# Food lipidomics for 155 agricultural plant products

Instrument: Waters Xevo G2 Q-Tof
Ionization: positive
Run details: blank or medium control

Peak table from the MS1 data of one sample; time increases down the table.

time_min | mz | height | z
9.91 | 188.961 | 5.4e2 | -
9.91 | 155.116 | 2.3e2 | -
9.91 | 199.172 | 2.0e2 | -
9.91 | 413.261 | 4.9e2 | -
9.91 | 207.156 | 3.5e2 | -
9.91 | 111.115 | 3.1e2 | -
9.91 | 151.111 | 2.9e2 | -
9.92 | 128.107 | 5.9e2 | -
9.92 | 251.125 | 1.8e2 | -
9.92 | 450.353 | 4.0e2 | -
9.92 | 111.091 | 2.0e2 | -
9.93 | 301.216 | 4.0e2 | -
9.93 | 125.108 | 3.2e2 | -
9.93 | 129.104 | 1.8e2 | -
9.93 | 248.163 | 3.6e2 | -
9.93 | 197.116 | 1.8e2 | -
9.93 | 198.162 | 1.6e2 | -
9.94 | 137.104 | 2.5e2 | -
9.95 | 199.169 | 2.6e2 | -
9.95 | 824.766 | 1.9e2 | -
9.95 | 1439.483 | 1.6e2 | -
9.96 | 392.285 | 3.9e2 | -
9.97 | 111.088 | 2.0e2 | -
9.97 | 191.072 | 1.9e2 | -
9.97 | 171.137 | 4.1e2 | -
9.97 | 251.125 | 3.7e2 | -
9.97 | 129.100 | 1.8e2 | -
9.97 | 197.165 | 1.6e2 | -
9.98 | 158.154 | 2.4e2 | -
9.98 | 279.157 | 5.9e2 | -
9.98 | 167.035 | 5.0e2 | -
9.98 | 301.220 | 4.7e2 | -
9.98 | 838.791 | 2.7e2 | -
9.99 | 156.138 | 1.9e2 | -
9.99 | 450.364 | 2.4e2 | -
9.99 | 195.128 | 1.8e2 | -
9.99 | 209.084 | 1.6e2 | -
10.01 | 251.132 | 2.0e2 | -
10.01 | 156.112 | 1.9e2 | -
10.01 | 229.146 | 2.2e2 | -
